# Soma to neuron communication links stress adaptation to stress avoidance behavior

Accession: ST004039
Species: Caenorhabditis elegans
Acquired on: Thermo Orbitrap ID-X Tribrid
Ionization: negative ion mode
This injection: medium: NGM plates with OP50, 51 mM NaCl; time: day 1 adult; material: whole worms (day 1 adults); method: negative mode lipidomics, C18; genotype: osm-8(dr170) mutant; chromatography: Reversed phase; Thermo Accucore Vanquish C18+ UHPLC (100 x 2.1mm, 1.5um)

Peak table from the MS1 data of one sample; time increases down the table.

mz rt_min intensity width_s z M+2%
483.3324 16.80 5.4e4 15 - -
357.2642 16.80 5.3e4 21 - -
416.0216 16.80 5.3e4 14 - -
453.2338 16.80 5.3e4 87 - -
388.2054 16.80 5.3e4 29 - -
401.2904 16.80 5.2e4 9 - -
290.1325 16.80 4.7e4 318 - -
519.3170 16.80 4.7e4 27 - -
549.2546 16.80 4.4e4 17 - -
591.3384 16.80 4.3e4 113 - -
261.1705 16.80 4.3e4 21 - -
589.2863 16.80 4.2e4 23 - -
367.1757 16.80 4.1e4 12 - -
416.2366 16.80 4.0e4 37 - -
315.2174 16.80 3.9e4 32 - -
471.2959 16.80 3.6e4 20 - -
589.3226 16.80 3.5e4 12 - -
730.6183 16.83 1.4e5 9 - -
874.6527 16.83 1.3e5 11 - -
575.3435 16.83 7.0e4 40 - -
463.3276 16.83 5.7e4 40 - -
573.2910 16.83 5.6e4 11 - -
411.3476 16.83 5.2e4 33 - -
435.1867 16.83 4.2e4 34 - -
561.3276 16.83 4.1e4 15 - -
427.3424 16.83 4.0e4 12 - -
395.3162 16.83 3.6e4 29 - -
362.1898 16.83 3.6e4 26 - -
503.2128 16.83 3.2e4 29 - -
878.6600 16.85 6.9e4 11 - -
815.5520 16.85 5.3e4 14 - -
462.2423 16.85 4.6e4 37 - -
957.6871 16.88 2.2e5 9 1 -
894.5800 16.88 1.1e5 14 1 -
561.2913 16.88 5.3e4 15 - -
305.1240 16.88 4.3e4 18 - -
485.2751 16.88 4.1e4 18 - -
321.1916 16.88 3.7e4 18 - -
866.5877 16.90 6.1e4 6 - -
408.1507 16.93 3.6e4 15 - -
253.1808 16.93 3.2e4 11 - -
893.6668 16.95 1.9e5 6 - -
691.5511 16.95 1.7e5 12 - -
972.6951 16.95 1.4e5 6 - -
866.6475 16.95 1.2e5 6 - -
289.0302 16.95 4.8e4 17 - -
470.1874 16.95 4.2e4 15 - -
685.5730 16.98 1.7e5 6 - -
345.1186 16.98 3.4e4 18 - -
452.1768 16.98 3.4e4 17 - -
838.5930 17.00 2.1e5 9 1 -
822.6007 17.00 9.0e4 6 - -
920.5962 17.00 5.5e4 6 - -
405.2488 17.00 3.3e4 14 - -
692.5545 17.03 6.9e4 11 - -
300.1532 17.03 3.3e4 18 - -
874.6523 17.05 1.3e5 9 - -
995.7264 17.05 8.0e4 9 1 -
640.5883 17.05 6.5e4 6 - -
683.1006 17.08 3.8e4 9 - -
528.2295 17.08 3.5e4 9 - -
859.6896 17.11 1.6e5 9 - -
387.0256 17.11 5.1e4 15 - -
653.5356 17.13 1.5e5 11 1 -
866.3369 17.16 2.2e5 6 1 -
828.3911 17.16 2.0e5 6 - -
854.5878 17.16 1.9e5 8 - -
875.6560 17.16 9.5e4 11 1 -
800.5762 17.16 7.2e4 6 - -
317.9765 17.16 4.9e4 17 - -
366.2704 17.16 3.5e4 9 - -
812.6591 17.18 2.1e5 8 - -
906.5800 17.18 6.1e4 8 - -
469.2285 17.18 5.5e4 24 - -
847.6896 17.18 5.4e4 8 - -
327.1081 17.18 4.0e4 46 - -
591.3019 17.18 3.8e4 73 - -
711.5890 17.21 1.1e5 8 - -
900.6688 17.21 9.2e4 8 - -
712.6088 17.21 9.1e4 8 - -
971.7029 17.21 6.9e4 8 - -
339.2537 17.21 5.8e4 21 - -
455.2646 17.21 5.1e4 23 - -
559.3120 17.21 4.6e4 17 - -
325.3110 17.21 4.4e4 26 - -
474.2857 17.21 4.0e4 23 - -
459.2958 17.21 3.8e4 14 - -
906.8475 17.23 1.7e5 8 1 -
796.6296 17.23 1.5e5 11 1 -
772.5368 17.23 1.5e5 6 - -
706.6095 17.23 1.5e5 6 - -
698.5931 17.23 1.5e5 8 1 -
714.5872 17.23 1.4e5 6 - -
443.2470 17.23 1.3e5 6 - -
846.6037 17.23 1.3e5 6 - -
299.2589 17.23 7.3e4 201 - -
589.2862 17.23 5.9e4 17 - -
341.2693 17.23 5.4e4 46 - -
507.2805 17.23 5.0e4 52 - -
868.6846 17.23 5.0e4 6 - -
551.2705 17.23 4.3e4 23 - -
515.3222 17.23 4.2e4 18 - -
603.3017 17.23 3.9e4 29 - -
539.2705 17.23 3.7e4 23 - -
436.2264 17.23 3.7e4 15 - -
563.2706 17.23 3.3e4 15 - -
717.5669 17.26 2.0e5 9 - -
827.5333 17.26 1.2e5 6 1 -
667.5517 17.26 7.1e4 8 - -
416.0215 17.26 5.4e4 37 - -
445.2802 17.26 3.3e4 37 - -
423.3839 17.28 4.1e4 23 - -
690.5799 17.31 1.9e5 6 - -
904.7080 17.31 1.6e5 6 - -
814.5857 17.31 1.6e5 6 1 -
480.2081 17.31 3.6e4 23 - -
753.6241 17.33 2.2e5 6 1 -
758.6148 17.36 1.8e5 6 1 -
768.5908 17.36 1.5e5 9 - -
1036.6878 17.36 8.4e4 6 - -
491.2858 17.36 5.4e4 43 - -
561.2913 17.36 4.2e4 50 - -
418.2159 17.36 4.2e4 53 - -
577.2863 17.36 4.1e4 17 - -
510.2187 17.36 4.1e4 213 - -
470.1876 17.36 4.0e4 26 - -
289.0927 17.36 3.9e4 58 - -
257.2120 17.36 3.9e4 30 - -
543.2806 17.36 3.6e4 12 - -
420.2315 17.36 3.4e4 18 - -
934.6974 17.38 1.5e5 6 - -
974.7198 17.38 1.2e5 6 - -
1000.7352 17.38 9.0e4 8 - -
855.5904 17.38 7.6e4 6 - -
448.2267 17.38 5.0e4 14 - -
531.2443 17.38 4.7e4 23 - -
535.3119 17.38 4.5e4 81 - -
399.2748 17.38 4.5e4 122 - -
273.9785 17.38 4.4e4 27 - -
468.2814 17.38 4.4e4 26 - -
411.3111 17.38 3.9e4 26 - -
405.2489 17.38 3.8e4 21 - -
561.3275 17.38 3.8e4 29 - -
559.2758 17.38 3.7e4 9 - -
258.1062 17.38 3.5e4 23 - -
323.1498 17.38 3.2e4 23 - -
300.1531 17.38 3.2e4 32 - -
274.1011 17.38 3.2e4 27 - -
906.5807 17.41 5.9e4 6 - -
547.2757 17.41 5.6e4 75 - -
429.2854 17.41 3.7e4 12 - -
575.3435 17.41 3.4e4 35 - -
971.7025 17.43 1.1e5 6 - -
383.2071 17.43 4.1e4 43 - -
589.3227 17.43 3.9e4 12 - -
411.2381 17.43 3.5e4 15 - -
367.1758 17.43 3.4e4 17 - -
462.2422 17.43 3.3e4 15 - -
441.2489 17.46 3.7e4 58 - -
413.2540 17.49 4.5e4 58 - -
366.2703 17.49 3.3e4 17 - -
757.6218 17.51 1.9e5 8 1 -
703.5280 17.54 9.7e4 6 - -
1003.7295 17.54 5.0e4 6 - -
770.6059 17.56 2.1e5 8 1 -
485.2389 17.56 3.9e4 50 - -
435.1868 17.56 3.7e4 21 - -
491.2129 17.56 3.5e4 17 - -
325.3110 17.56 3.5e4 15 - -
316.9785 17.56 3.4e4 12 - -
455.2282 17.56 3.4e4 66 - -
908.5958 17.59 1.5e5 8 1 -
807.5858 17.59 1.2e5 8 - -
829.5678 17.59 7.8e4 8 - -
787.3762 17.59 7.2e4 12 1 -
787.6321 17.61 7.9e4 11 - -
705.5673 17.61 6.3e4 6 - -
290.9686 17.61 4.2e4 50 - -
289.0303 17.61 4.1e4 24 - -
270.2154 17.61 3.5e4 43 - -
563.2707 17.61 3.3e4 20 - -
888.6685 17.64 1.1e5 8 - -
669.6225 17.66 1.0e5 6 - -
988.7355 17.66 1.0e5 15 - -
479.2494 17.66 3.5e4 18 - -
889.6717 17.69 1.4e5 9 - -
803.5796 17.69 9.4e4 5 - -
684.6144 17.71 1.6e5 8 1 -
838.5929 17.71 7.3e4 6 - -
969.7044 17.71 5.2e4 6 - -
369.9969 17.71 4.7e4 59 - -
341.1234 17.71 4.3e4 183 - -
824.6165 17.74 1.2e5 8 - -
280.2361 17.74 5.5e4 32 - -
385.1500 17.74 3.8e4 88 - -
551.3070 17.74 3.6e4 37 - -
720.5752 17.77 1.8e5 6 - -
904.7189 17.77 1.7e5 8 - -
748.6064 17.77 1.5e5 6 - -
682.5984 17.77 1.4e5 8 1 -
652.5878 17.77 1.2e5 6 - -
861.7056 17.77 7.3e4 8 - -
796.6656 17.77 7.3e4 6 - -
551.2705 17.77 4.9e4 99 - -
499.2547 17.77 3.2e4 15 - -
313.0782 17.79 2.0e5 6 - -
750.5857 17.79 1.9e5 8 - -
782.6508 17.79 1.6e5 6 - -
712.6090 17.79 7.4e4 6 - -
367.0384 17.79 5.0e4 12 - -
549.2546 17.79 4.2e4 24 - -
388.2053 17.79 3.5e4 41 - -
283.2547 17.79 3.4e4 31 - -
289.0342 17.79 3.2e4 44 - -
299.0059 17.82 8.6e4 128 - -
696.5414 17.82 5.3e4 8 - -
575.3069 17.82 3.8e4 31 - -
297.0962 17.82 3.7e4 44 - -
728.5589 17.82 3.5e4 26 - -
274.1376 17.84 5.8e4 204 - -
868.6033 17.89 2.1e5 8 1 -
968.6999 17.89 2.0e5 6 - -
826.6755 17.89 1.8e5 6 - -
889.6718 17.89 1.8e5 6 - -
862.6527 17.89 1.3e5 6 - -
873.7051 17.89 1.2e5 9 1 -
667.5511 17.89 1.1e5 8 - -
840.6087 17.89 7.7e4 6 - -
950.6065 17.89 4.8e4 6 - -
431.2645 17.89 3.6e4 17 - -
496.2393 17.89 3.3e4 17 - -
620.5618 17.92 6.9e4 6 - -
305.1240 17.92 3.9e4 104 - -
926.7204 17.94 4.7e4 6 - -
985.7182 17.97 6.2e4 11 - -
812.6167 17.97 5.7e4 12 - -
1014.7511 17.97 4.1e4 8 - -
498.2188 17.97 3.9e4 55 - -
473.2013 17.97 3.5e4 50 - -
437.4359 17.99 1.7e5 8 - -
654.5786 17.99 1.0e5 6 - -
332.1430 18.02 4.6e4 202 - -
787.3762 18.02 4.5e4 8 - -
283.2559 18.02 3.9e4 11 - -
775.6117 18.02 3.7e4 32 - -
935.7422 18.05 5.6e4 9 - -
285.0355 18.05 3.4e4 27 - -
796.6664 18.10 7.2e4 6 - -
978.7511 18.10 7.0e4 6 - -
739.6206 18.12 3.5e4 6 - -
833.6478 18.17 1.2e5 6 - -
882.6193 18.17 1.0e5 6 1 -
274.1011 18.20 3.5e4 63 - -
952.7358 18.22 1.3e5 6 1 -
698.6295 18.22 1.3e5 6 - -
425.3268 18.22 4.5e4 52 - -
316.9787 18.22 4.0e4 137 - -
441.2852 18.22 4.0e4 40 - -
330.1636 18.25 7.5e4 12 - -
623.5726 18.25 7.0e4 64 - -
383.2071 18.25 5.2e4 50 - -
340.2934 18.25 5.1e4 14 - -
294.1790 18.25 4.6e4 38 - -
509.2601 18.25 4.2e4 143 - -
339.1809 18.25 4.2e4 157 - -
353.1601 18.25 4.1e4 199 - -
258.1426 18.25 3.8e4 84 - -
357.1185 18.25 3.6e4 26 - -
516.2292 18.25 3.5e4 15 - -
435.1867 18.25 3.4e4 27 - -
300.1532 18.25 3.4e4 184 - -
290.1324 18.25 3.2e4 32 - -
824.6602 18.27 1.9e5 12 - -
906.8475 18.27 1.7e5 6 - -
387.0257 18.27 1.5e5 55 - -
726.6239 18.27 1.2e5 8 1 -
917.7314 18.27 8.7e4 9 - -
470.1874 18.27 6.8e4 15 - -
375.2383 18.27 6.5e4 17 - -
454.1925 18.27 6.2e4 81 - -
295.2277 18.27 6.0e4 44 - -
283.0284 18.27 5.5e4 87 - -
494.2234 18.27 5.4e4 58 - -
507.2805 18.27 5.1e4 26 - -
537.2548 18.27 5.1e4 11 - -
485.2751 18.27 5.0e4 70 - -
517.2283 18.27 4.9e4 9 - -
416.2367 18.27 4.8e4 91 - -
349.1864 18.27 4.7e4 200 - -
411.3112 18.27 4.6e4 27 - -
469.0287 18.27 4.4e4 81 - -
555.2655 18.27 4.2e4 11 - -
452.1769 18.27 4.2e4 157 - -
325.3110 18.27 4.2e4 150 - -
341.1454 18.27 4.0e4 37 - -
450.1975 18.27 3.8e4 97 - -
432.2316 18.27 3.8e4 191 - -
411.2019 18.27 3.7e4 24 - -
479.2491 18.27 3.5e4 12 - -
443.3009 18.27 3.4e4 21 - -
376.2056 18.27 3.3e4 9 - -
800.5680 18.30 1.6e5 6 - -
731.5593 18.30 6.3e4 14 - -
281.1756 18.30 5.7e4 26 - -
498.2189 18.30 5.6e4 11 - -
447.2595 18.30 5.6e4 70 - -
501.2335 18.30 5.3e4 85 - -
501.3065 18.30 4.9e4 199 - -
346.1585 18.30 4.7e4 129 - -
453.2336 18.30 4.4e4 47 - -
531.2443 18.30 4.4e4 68 - -
415.2696 18.30 4.2e4 43 - -
387.2748 18.30 4.0e4 63 - -
575.3433 18.30 3.9e4 38 - -
431.2646 18.30 3.7e4 8 - -
301.0927 18.30 3.7e4 61 - -
376.1690 18.30 3.5e4 91 - -
369.2278 18.30 3.4e4 44 - -
429.2853 18.30 3.3e4 26 - -
381.0087 18.33 4.1e4 116 - -
421.2438 18.33 3.5e4 50 - -
438.1976 18.33 3.2e4 137 - -
758.5779 18.35 1.7e5 9 1 -
842.6165 18.35 1.5e5 5 1 -
718.6114 18.38 2.2e5 6 - -
887.7211 18.38 7.0e4 8 - -
708.6140 18.40 9.9e4 5 - -
827.6360 18.43 3.4e4 11 - -
966.7514 18.45 1.7e5 9 1 22
940.7356 18.45 1.3e5 8 1 -
758.9719 18.45 3.6e4 6 - -
785.6529 18.50 4.6e4 6 - -
283.2554 18.50 3.4e4 38 - -
771.4777 18.53 1.1e5 9 2 -
408.1507 18.53 4.3e4 200 - -
651.6036 18.53 4.0e4 35 - -
258.1061 18.53 3.5e4 23 - -
325.2745 18.53 3.5e4 23 - -
806.6480 18.55 2.1e5 6 - -
707.5824 18.55 1.7e5 11 1 -
786.6603 18.55 1.5e5 8 - -
473.2742 18.55 5.7e4 36 - -
561.2912 18.55 4.0e4 132 - -
367.2486 18.55 3.6e4 44 - -
441.2491 18.55 3.6e4 53 - -
986.7564 18.58 1.3e5 5 - -
1016.7663 18.58 9.6e4 6 1 -
323.1496 18.58 3.9e4 46 - -
491.2127 18.58 3.5e4 17 - -
311.1135 18.58 3.4e4 23 - -
914.7285 18.60 1.2e5 9 - -
992.7672 18.60 6.5e4 11 1 -
980.7671 18.63 1.9e5 8 1 19
759.6459 18.63 1.6e5 5 - -
549.2549 18.63 3.4e4 9 - -
685.6095 18.66 9.8e4 6 - -
712.6454 18.68 1.9e5 6 - -
305.0229 18.68 1.6e5 163 - -
396.1507 18.71 4.1e4 126 - -
270.2154 18.71 3.6e4 84 - -
670.5907 18.73 1.6e5 8 - -
794.5964 18.73 1.4e5 6 - -
778.6164 18.73 1.2e5 6 - -
411.2018 18.73 3.4e4 24 - -
332.1795 18.76 3.2e4 8 - -
732.6271 18.78 2.1e5 11 1 -
838.6749 18.78 9.8e4 8 1 -
857.6355 18.78 7.8e4 6 - -
697.6533 18.81 1.5e5 8 - -
1028.7674 18.81 1.1e5 6 1 -
759.4773 18.81 6.8e4 12 1 -
1002.7515 18.83 1.3e5 6 1 -
465.4672 18.86 2.0e5 8 1 -
695.5822 18.86 7.7e4 11 - -
665.5718 18.88 1.1e5 5 - -
1030.7823 18.91 1.7e5 6 - -
764.6581 18.91 4.8e4 9 - -
772.4857 18.93 2.1e5 12 2 -
355.2486 18.93 4.0e4 81 - -
415.2696 18.93 3.4e4 20 - -
437.2388 18.96 4.1e4 24 - -
313.0783 18.98 2.0e5 6 - -
1006.7824 18.98 6.3e4 18 - -
327.1081 18.98 3.7e4 56 - -
828.6474 19.03 5.6e4 15 - -
952.7720 19.03 5.1e4 8 - -
699.6249 19.06 1.2e5 5 - -
938.7567 19.06 5.7e4 6 - -
527.3224 19.06 3.5e4 127 - -
258.1062 19.06 3.3e4 12 - -
811.7024 19.08 1.3e5 5 - -
783.6346 19.08 5.2e4 20 - -
1076.7865 19.08 5.1e4 6 - -
766.4854 19.08 4.6e4 9 2 -
367.0383 19.08 4.1e4 165 - -
283.2543 19.08 4.0e4 61 - -
317.9765 19.11 8.3e4 183 - -
397.2227 19.11 3.7e4 84 - -
311.1134 19.11 3.6e4 49 - -
467.2862 19.11 3.6e4 14 - -
